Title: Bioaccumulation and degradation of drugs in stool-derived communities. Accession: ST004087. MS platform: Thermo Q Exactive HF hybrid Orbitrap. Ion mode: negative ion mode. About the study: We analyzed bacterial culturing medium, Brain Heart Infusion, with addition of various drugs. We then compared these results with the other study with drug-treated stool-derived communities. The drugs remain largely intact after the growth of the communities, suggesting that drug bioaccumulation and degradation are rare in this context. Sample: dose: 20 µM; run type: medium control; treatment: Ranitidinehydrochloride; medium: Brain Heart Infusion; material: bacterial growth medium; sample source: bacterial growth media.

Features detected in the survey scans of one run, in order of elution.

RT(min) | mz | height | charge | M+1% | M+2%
2.04 | 582.315 | 3.5e5 | 1 | 31 | -
2.04 | 212.093 | 2.4e5 | - | - | -
2.04 | 690.384 | 2.3e5 | 1 | 46 | -
2.04 | 316.167 | 7.5e5 | - | - | -
2.04 | 887.469 | 7.4e5 | 1 | 56 | 17
2.04 | 346.141 | 4.1e5 | 1 | 18 | -
2.04 | 538.362 | 1.5e5 | - | - | -
2.04 | 185.093 | 1.3e5 | - | - | -
2.04 | 443.204 | 1.3e5 | - | - | -
2.05 | 230.103 | 1.5e6 | 1 | 11 | -
2.05 | 376.224 | 7.0e5 | - | - | -
2.05 | 247.039 | 4.1e5 | - | - | -
2.05 | 399.262 | 2.5e5 | - | - | -
2.05 | 333.029 | 1.4e5 | - | - | -
2.06 | 283.120 | 1.5e6 | 1 | 14 | -
2.06 | 329.126 | 3.9e5 | - | - | -
2.06 | 390.167 | 3.1e5 | - | - | -
2.06 | 216.930 | 2.9e5 | - | - | -
2.06 | 344.097 | 2.2e5 | - | - | -
2.06 | 192.077 | 7.1e5 | - | - | -
2.06 | 266.115 | 5.7e5 | - | - | -
2.06 | 235.120 | 5.5e5 | - | - | -
2.06 | 113.035 | 2.8e5 | - | - | -
2.06 | 333.131 | 2.3e5 | - | - | -
2.06 | 427.220 | 1.8e5 | - | - | -
2.06 | 496.314 | 1.7e5 | - | - | -
2.07 | 226.862 | 1.2e6 | - | - | -
2.07 | 144.909 | 7.9e5 | - | - | -
2.07 | 523.124 | 2.5e5 | - | - | -
2.07 | 246.848 | 2.4e5 | - | - | -
2.07 | 439.139 | 2.2e5 | - | - | -
2.07 | 225.865 | 2.2e5 | - | - | -
2.07 | 143.901 | 1.5e5 | - | - | -
2.07 | 434.158 | 1.3e5 | - | - | -
2.08 | 467.080 | 1.2e6 | 1 | 18 | -
2.08 | 231.932 | 9.2e5 | - | - | -
2.08 | 322.072 | 7.4e5 | 1 | 12 | -
2.08 | 412.209 | 6.3e5 | - | - | -
2.08 | 240.099 | 4.5e5 | - | - | -
2.08 | 295.053 | 4.5e5 | 1 | 10 | 34
2.08 | 306.157 | 4.4e5 | - | - | -
2.08 | 211.028 | 3.4e5 | - | - | -
2.08 | 575.203 | 3.3e5 | 1 | 29 | -
2.08 | 421.137 | 3.2e5 | 1 | 22 | -
2.08 | 80.964 | 2.9e5 | - | - | -
2.08 | 352.163 | 2.3e5 | - | - | -
2.08 | 332.114 | 2.1e5 | - | - | -
2.08 | 268.032 | 1.9e5 | - | - | -
2.08 | 187.941 | 1.6e5 | - | - | -
2.08 | 279.070 | 1.4e5 | - | - | -
2.09 | 373.069 | 1.5e6 | 1 | 13 | 5
2.09 | 519.159 | 1.3e6 | 1 | 22 | 10
2.09 | 267.092 | 9.5e5 | - | - | -
2.09 | 634.325 | 8.4e5 | 1 | 42 | 9
2.09 | 165.076 | 6.5e5 | - | - | -
2.09 | 211.082 | 3.5e5 | - | - | -
2.09 | 364.201 | 2.5e5 | - | - | -
2.09 | 358.083 | 2.2e5 | - | - | -
2.09 | 487.187 | 2.1e5 | 1 | 35 | -
2.09 | 215.086 | 2.0e5 | - | - | -
2.09 | 125.024 | 1.9e5 | - | - | -
2.09 | 588.308 | 1.6e5 | - | - | -
2.09 | 313.098 | 1.6e5 | - | - | -
2.09 | 191.001 | 1.4e5 | - | - | -
2.09 | 359.001 | 1.3e5 | - | - | -
2.09 | 173.056 | 1.2e6 | 1 | 7 | 4
2.09 | 316.167 | 1.1e6 | 1 | 22 | -
2.09 | 113.035 | 7.6e5 | - | - | -
2.09 | 143.045 | 3.3e5 | - | - | -
2.09 | 537.239 | 2.8e5 | - | - | -
2.09 | 391.149 | 2.4e5 | - | - | -
2.09 | 763.372 | 2.1e5 | - | - | -
2.09 | 145.991 | 2.1e5 | - | - | -
2.09 | 391.220 | 1.5e5 | - | - | -
2.09 | 413.277 | 1.3e5 | - | - | -
2.10 | 509.237 | 4.1e5 | 1 | 19 | -
2.10 | 442.218 | 4.0e5 | 1 | 21 | -
2.10 | 404.113 | 3.0e5 | - | - | -
2.10 | 539.268 | 1.8e5 | - | - | -
2.10 | 527.157 | 1.6e5 | - | - | -
2.10 | 685.361 | 1.5e5 | - | - | -
2.11 | 375.121 | 2.4e5 | - | - | -
2.11 | 359.108 | 1.4e5 | - | - | -
2.11 | 405.224 | 1.4e6 | 1 | 16 | -
2.11 | 441.236 | 9.0e5 | 1 | 22 | -
2.11 | 245.114 | 8.4e5 | 1 | 11 | -
2.11 | 116.071 | 7.7e5 | - | - | -
2.11 | 100.003 | 3.1e5 | - | - | -
2.11 | 264.076 | 2.6e5 | - | - | -
2.11 | 493.188 | 2.1e5 | - | - | -
2.11 | 125.035 | 1.7e5 | - | - | -
2.11 | 498.258 | 1.6e5 | - | - | -
2.11 | 303.050 | 1.6e5 | - | - | -
2.11 | 135.030 | 1.5e5 | - | - | -
2.11 | 443.178 | 1.3e5 | - | - | -
2.12 | 261.055 | 8.1e5 | 1 | 12 | -
2.12 | 259.130 | 6.5e5 | - | - | -
2.12 | 234.101 | 6.3e5 | - | - | -
2.12 | 61.987 | 6.2e5 | - | - | -
2.12 | 378.143 | 5.1e5 | 1 | 13 | 15
2.12 | 153.066 | 3.0e5 | - | - | -
2.12 | 281.126 | 2.3e5 | - | - | -
2.12 | 445.246 | 1.4e5 | - | - | -
2.12 | 285.157 | 1.4e5 | - | - | -
2.13 | 139.984 | 1.3e6 | - | - | -
2.13 | 264.088 | 3.6e5 | 1 | 15 | -
2.13 | 671.306 | 3.0e5 | 1 | 52 | -
2.13 | 203.067 | 2.9e5 | - | - | -
2.13 | 412.134 | 2.5e5 | - | - | -
2.13 | 429.218 | 2.3e5 | 1 | 26 | -
2.13 | 348.193 | 2.2e5 | - | - | -
2.13 | 385.246 | 2.1e5 | - | - | -
2.13 | 392.220 | 1.7e5 | - | - | -
2.13 | 361.137 | 1.7e5 | - | - | -
2.13 | 440.201 | 1.6e5 | - | - | -
2.14 | 342.167 | 1.0e6 | 1 | 15 | -
2.14 | 219.008 | 5.1e5 | - | - | -
2.14 | 587.331 | 1.5e5 | - | - | -
2.14 | 314.184 | 1.2e6 | 1 | 16 | -
2.14 | 295.112 | 9.2e5 | 1 | 14 | -
2.14 | 358.181 | 3.9e5 | 1 | 21 | -
2.14 | 526.234 | 3.8e5 | - | - | -
2.14 | 322.131 | 3.7e5 | 1 | 25 | -
2.14 | 362.209 | 2.0e5 | - | - | -
2.14 | 317.135 | 2.0e5 | - | - | -
2.14 | 302.162 | 2.0e5 | - | - | -
2.14 | 368.136 | 1.8e5 | - | - | -
2.14 | 415.220 | 1.5e5 | - | - | -
2.15 | 302.151 | 6.3e5 | - | - | -
2.15 | 195.113 | 1.8e5 | - | - | -
2.15 | 678.384 | 1.4e5 | - | - | -
2.16 | 68.995 | 9.5e5 | - | - | -
2.16 | 344.146 | 7.3e5 | 1 | 17 | -
2.16 | 424.184 | 4.5e5 | - | - | -
2.16 | 477.272 | 3.3e5 | - | - | -
2.16 | 214.072 | 3.3e5 | - | - | -
2.16 | 333.029 | 2.5e5 | - | - | -
2.16 | 383.194 | 2.1e5 | - | - | -
2.16 | 215.140 | 2.1e5 | - | - | -
2.16 | 367.163 | 1.8e5 | - | - | -
2.16 | 536.263 | 1.8e5 | - | - | -
2.16 | 280.083 | 1.6e5 | - | - | -
2.16 | 222.044 | 1.3e5 | - | - | -
2.16 | 437.277 | 1.1e6 | 1 | 23 | -
2.16 | 233.168 | 7.2e5 | - | - | -
2.16 | 296.100 | 6.8e5 | - | - | -
2.16 | 360.195 | 5.6e5 | 1 | 17 | -
2.16 | 428.202 | 3.5e5 | - | - | -
2.16 | 246.098 | 3.5e5 | - | - | -
2.16 | 439.209 | 2.8e5 | - | - | -
2.16 | 505.194 | 2.3e5 | 1 | 31 | -
2.16 | 522.330 | 2.2e5 | 1 | 31 | -
2.16 | 552.268 | 2.0e5 | - | - | -
2.16 | 470.215 | 1.7e5 | - | - | -
2.16 | 399.262 | 1.6e5 | - | - | -
2.16 | 535.278 | 1.5e5 | - | - | -
2.16 | 183.092 | 1.4e5 | - | - | -
2.16 | 431.231 | 1.4e5 | 1 | 43 | -
2.17 | 343.149 | 2.2e5 | - | - | -
2.17 | 579.352 | 1.7e5 | - | - | -
2.18 | 151.060 | 5.4e5 | - | - | -
2.18 | 197.066 | 4.0e5 | - | - | -
2.18 | 219.089 | 3.2e5 | - | - | -
2.19 | 116.071 | 8.2e5 | - | - | -
2.19 | 215.868 | 4.3e5 | - | - | -
2.19 | 196.811 | 3.7e5 | - | - | -
2.19 | 255.065 | 1.5e5 | - | - | -
2.19 | 401.205 | 1.5e5 | - | - | -
2.19 | 207.836 | 1.5e6 | - | - | -
2.19 | 259.816 | 1.4e6 | - | - | -
2.19 | 209.833 | 5.1e5 | - | - | -
2.19 | 486.203 | 3.2e5 | - | - | -
2.19 | 396.172 | 2.9e5 | - | - | -
2.19 | 253.827 | 2.9e5 | - | - | -
2.19 | 205.073 | 2.9e5 | - | - | -
2.19 | 228.088 | 2.8e5 | - | - | -
2.19 | 125.872 | 2.8e5 | - | - | -
2.19 | 258.819 | 2.8e5 | - | - | -
2.19 | 133.015 | 2.8e5 | - | - | -
2.19 | 256.822 | 2.7e5 | - | - | -
2.19 | 151.039 | 2.4e5 | - | - | -
2.19 | 261.813 | 1.8e5 | - | - | -
2.19 | 394.158 | 1.6e5 | - | - | -
2.19 | 475.254 | 1.5e5 | - | - | -
2.19 | 180.899 | 1.4e5 | - | - | -
2.19 | 262.072 | 1.4e5 | - | - | -
2.20 | 188.015 | 1.4e6 | - | - | -
2.20 | 376.152 | 1.3e6 | - | - | -
2.20 | 350.185 | 1.3e6 | - | - | -
2.20 | 256.119 | 1.2e6 | 1 | 17 | -
2.20 | 180.066 | 9.2e5 | - | - | -
2.20 | 545.283 | 7.4e5 | - | - | -
2.20 | 227.049 | 6.6e5 | - | - | -
2.20 | 197.012 | 6.0e5 | - | - | -
2.20 | 259.049 | 5.5e5 | - | - | -
2.20 | 426.236 | 5.5e5 | - | - | -
2.20 | 324.157 | 4.9e5 | - | - | -
2.20 | 98.798 | 4.1e5 | - | - | -
2.20 | 221.903 | 3.8e5 | - | - | -
2.20 | 98.800 | 3.3e5 | - | - | -
2.20 | 290.104 | 3.2e5 | - | - | -
2.20 | 201.088 | 3.2e5 | - | - | -
2.20 | 302.162 | 3.2e5 | - | - | -
2.20 | 353.147 | 3.1e5 | - | - | -
2.20 | 315.156 | 2.9e5 | - | - | -
2.20 | 254.016 | 2.8e5 | - | - | -
2.20 | 293.091 | 2.7e5 | - | - | -
2.20 | 192.033 | 2.6e5 | - | - | -
2.20 | 376.113 | 2.6e5 | - | - | -
2.20 | 174.839 | 2.6e5 | - | - | -
2.20 | 397.246 | 2.4e5 | - | - | -
2.20 | 435.238 | 2.3e5 | - | - | -
2.20 | 134.864 | 2.3e5 | - | - | -
2.20 | 473.254 | 2.1e5 | - | - | -
2.20 | 250.039 | 2.0e5 | - | - | -
2.20 | 261.046 | 1.9e5 | - | - | -
2.20 | 170.870 | 1.6e5 | - | - | -
2.21 | 402.118 | 1.4e6 | - | - | -
2.21 | 177.040 | 1.2e6 | - | - | -
2.21 | 302.151 | 1.1e6 | 1 | 27 | -
2.21 | 592.292 | 1.0e6 | 1 | 27 | -
2.21 | 392.106 | 9.8e5 | 1 | 20 | 44
2.21 | 193.815 | 9.5e5 | - | - | -
2.21 | 463.197 | 8.7e5 | - | - | -
2.21 | 227.103 | 8.3e5 | - | - | -
2.21 | 266.091 | 7.7e5 | - | - | -
2.21 | 230.115 | 6.9e5 | - | - | -
2.21 | 380.196 | 6.6e5 | - | - | -
2.21 | 338.129 | 6.0e5 | - | - | -
2.21 | 338.139 | 5.8e5 | - | - | -
2.21 | 234.044 | 5.5e5 | - | - | -
2.21 | 344.219 | 5.2e5 | - | - | -
2.21 | 360.133 | 4.9e5 | - | - | -
2.21 | 116.017 | 4.6e5 | - | - | -
2.21 | 374.115 | 4.6e5 | - | - | -
2.21 | 272.125 | 4.4e5 | - | - | -
2.21 | 164.796 | 4.4e5 | - | - | -
2.21 | 602.331 | 4.2e5 | - | - | -
2.21 | 407.113 | 4.2e5 | - | - | -
2.21 | 230.067 | 3.9e5 | - | - | -
2.21 | 359.146 | 3.5e5 | - | - | -
2.21 | 469.231 | 3.1e5 | - | - | -
2.21 | 164.876 | 3.0e5 | - | - | -
2.21 | 292.096 | 3.0e5 | - | - | -
2.21 | 413.204 | 2.8e5 | - | - | -
2.21 | 308.102 | 2.8e5 | - | - | -
2.21 | 322.111 | 2.5e5 | - | - | -
2.21 | 301.070 | 2.5e5 | - | - | -
2.21 | 465.194 | 2.5e5 | - | - | -
2.21 | 285.146 | 2.4e5 | - | - | -
2.21 | 289.141 | 2.3e5 | - | - | -
2.21 | 320.125 | 2.2e5 | - | - | -
2.21 | 301.141 | 2.1e5 | - | - | -
2.21 | 302.066 | 2.1e5 | - | - | -
2.21 | 66.283 | 2.0e5 | - | - | -
2.21 | 369.106 | 1.9e5 | - | - | -
2.21 | 254.151 | 1.9e5 | - | - | -
2.21 | 415.163 | 1.8e5 | - | - | -
2.21 | 216.036 | 1.7e5 | - | - | -
2.21 | 407.207 | 1.5e5 | - | - | -
2.21 | 396.156 | 1.5e5 | - | - | -
2.21 | 132.029 | 1.5e5 | - | - | -
2.21 | 136.862 | 1.5e5 | - | - | -
2.21 | 287.125 | 1.4e5 | - | - | -
2.21 | 371.230 | 1.3e5 | - | - | -
2.21 | 427.220 | 9.1e5 | - | - | -
2.21 | 210.931 | 7.0e5 | - | - | -
2.21 | 92.927 | 6.4e5 | - | - | -
2.21 | 132.946 | 6.2e5 | - | - | -
2.21 | 166.017 | 6.1e5 | - | - | -
2.21 | 159.845 | 5.2e5 | - | - | -
2.21 | 127.025 | 5.1e5 | - | - | -
2.21 | 183.015 | 4.6e5 | - | - | -
2.21 | 352.182 | 4.6e5 | - | - | -
2.21 | 94.924 | 4.2e5 | - | - | -
2.21 | 230.153 | 3.9e5 | - | - | -
2.21 | 482.299 | 3.8e5 | - | - | -
2.21 | 227.033 | 3.6e5 | - | - | -
2.21 | 352.128 | 3.4e5 | - | - | -
2.21 | 319.094 | 3.2e5 | - | - | -
2.21 | 651.325 | 3.1e5 | - | - | -
2.21 | 170.833 | 2.7e5 | - | - | -
2.21 | 172.842 | 2.6e5 | - | - | -
2.21 | 270.146 | 2.5e5 | - | - | -
2.21 | 154.868 | 2.3e5 | - | - | -
2.21 | 320.135 | 2.2e5 | - | - | -
2.21 | 269.037 | 2.0e5 | - | - | -
2.21 | 256.059 | 1.9e5 | - | - | -
2.21 | 74.536 | 1.9e5 | - | - | -
2.21 | 83.529 | 1.8e5 | - | - | -
2.21 | 66.284 | 1.8e5 | - | - | -
2.21 | 83.530 | 1.8e5 | - | - | -
2.21 | 74.535 | 1.8e5 | - | - | -
2.21 | 111.008 | 1.7e5 | - | - | -
2.21 | 168.836 | 1.6e5 | - | - | -
2.21 | 468.246 | 1.5e5 | - | - | -
2.21 | 185.031 | 1.5e5 | - | - | -
2.22 | 687.421 | 7.5e5 | 1 | 40 | -
2.22 | 155.865 | 7.5e5 | - | - | -
2.22 | 557.332 | 5.6e5 | - | - | -
2.22 | 417.218 | 5.4e5 | - | - | -
2.22 | 231.098 | 4.6e5 | - | - | -
2.22 | 174.946 | 4.1e5 | - | - | -
2.22 | 274.141 | 3.6e5 | - | - | -
2.22 | 185.165 | 3.4e5 | - | - | -
2.22 | 219.008 | 3.1e5 | - | - | -
2.22 | 172.957 | 2.6e5 | - | - | -
2.22 | 351.189 | 2.6e5 | - | - | -
2.22 | 348.193 | 2.4e5 | - | - | -
2.22 | 384.170 | 2.0e5 | - | - | -
2.22 | 266.129 | 1.7e5 | - | - | -
2.22 | 301.983 | 1.5e5 | - | - | -
2.22 | 225.088 | 1.4e5 | - | - | -
2.22 | 132.071 | 1.4e5 | - | - | -
2.23 | 153.868 | 1.2e6 | - | - | -
2.23 | 290.139 | 6.9e5 | - | - | -
2.23 | 70.945 | 6.7e5 | - | - | -
2.23 | 453.195 | 6.4e5 | - | - | -
2.23 | 136.891 | 4.8e5 | - | - | -
2.23 | 140.975 | 4.6e5 | - | - | -
2.23 | 72.942 | 4.4e5 | - | - | -
2.23 | 372.144 | 4.0e5 | - | - | -
2.23 | 326.115 | 3.8e5 | - | - | -
2.23 | 264.099 | 3.8e5 | - | - | -
2.23 | 87.972 | 3.7e5 | - | - | -
2.23 | 164.873 | 3.5e5 | - | - | -
2.23 | 328.113 | 2.8e5 | - | - | -
2.23 | 193.979 | 2.1e5 | - | - | -
2.23 | 192.023 | 1.9e5 | - | - | -
2.23 | 144.969 | 1.6e5 | - | - | -
2.23 | 315.075 | 1.4e5 | - | - | -
2.23 | 353.112 | 1.3e5 | - | - | -
2.24 | 82.971 | 1.3e6 | - | - | -
2.24 | 327.135 | 5.3e5 | - | - | -
2.24 | 368.102 | 4.8e5 | - | - | -
2.24 | 279.099 | 3.9e5 | - | - | -
2.24 | 363.112 | 3.3e5 | - | - | -
2.24 | 195.976 | 3.3e5 | - | - | -
2.24 | 135.894 | 2.3e5 | - | - | -
2.24 | 157.862 | 1.9e5 | - | - | -
2.24 | 370.099 | 1.6e5 | - | - | -
2.24 | 413.126 | 1.4e5 | - | - | -
2.24 | 329.127 | 1.3e6 | 1 | 16 | 30
2.24 | 332.126 | 4.8e5 | - | - | -
2.24 | 142.972 | 4.4e5 | - | - | -
2.24 | 89.969 | 2.5e5 | - | - | -
2.24 | 265.083 | 2.1e5 | - | - | -
2.24 | 125.946 | 1.6e5 | - | - | -
2.25 | 315.057 | 1.0e6 | 1 | 17 | -
2.25 | 215.082 | 3.7e5 | - | - | -
2.25 | 156.847 | 1.9e5 | - | - | -
2.25 | 146.045 | 1.6e5 | - | - | -
2.26 | 162.801 | 1.5e6 | - | - | -
2.26 | 330.113 | 1.5e6 | - | - | -
2.26 | 162.878 | 1.4e6 | - | - | -
2.26 | 160.806 | 1.2e6 | - | - | -
2.26 | 200.067 | 1.1e6 | - | - | -
2.26 | 328.094 | 8.1e5 | - | - | -
2.26 | 221.024 | 7.0e5 | - | - | -
2.26 | 217.029 | 6.6e5 | - | - | -
2.26 | 160.849 | 6.2e5 | - | - | -
2.26 | 238.041 | 6.0e5 | - | - | -
2.26 | 362.186 | 5.8e5 | - | - | -
2.26 | 299.102 | 5.8e5 | - | - | -
2.26 | 488.262 | 5.7e5 | - | - | -
2.26 | 170.056 | 5.6e5 | - | - | -
2.26 | 247.049 | 5.2e5 | - | - | -
2.26 | 334.178 | 4.9e5 | - | - | -
2.26 | 370.154 | 4.8e5 | 1 | 25 | -
2.26 | 373.177 | 4.8e5 | - | - | -
2.26 | 152.002 | 4.7e5 | - | - | -
2.26 | 221.033 | 4.7e5 | - | - | -
2.26 | 423.181 | 4.0e5 | - | - | -
2.26 | 228.037 | 3.5e5 | - | - | -
2.26 | 320.102 | 3.2e5 | - | - | -
2.26 | 483.246 | 3.1e5 | - | - | -
2.26 | 330.167 | 3.0e5 | - | - | -
2.26 | 159.029 | 2.6e5 | - | - | -
2.26 | 212.056 | 2.5e5 | - | - | -
2.26 | 425.193 | 2.2e5 | - | - | -
2.26 | 217.083 | 2.1e5 | - | - | -
2.26 | 197.857 | 2.0e5 | - | - | -
2.26 | 309.109 | 2.0e5 | - | - | -
2.26 | 229.083 | 1.7e5 | - | - | -
2.26 | 368.177 | 1.6e5 | - | - | -
2.26 | 247.039 | 1.5e5 | - | - | -
2.26 | 231.045 | 1.5e5 | - | - | -
2.26 | 443.288 | 1.5e5 | - | - | -
2.26 | 117.018 | 1.5e6 | - | - | -
2.26 | 190.018 | 1.5e6 | - | - | -
2.26 | 207.836 | 1.4e6 | - | - | -
2.26 | 205.839 | 1.4e6 | - | - | -
2.26 | 286.141 | 1.3e6 | - | - | -
2.26 | 182.031 | 1.2e6 | - | - | -
2.26 | 369.178 | 1.2e6 | - | - | -
2.26 | 245.114 | 1.1e6 | - | - | -
2.26 | 252.057 | 8.9e5 | - | - | -
2.26 | 215.067 | 7.1e5 | - | - | -
2.26 | 300.157 | 6.8e5 | - | - | -
2.26 | 366.180 | 6.6e5 | - | - | -
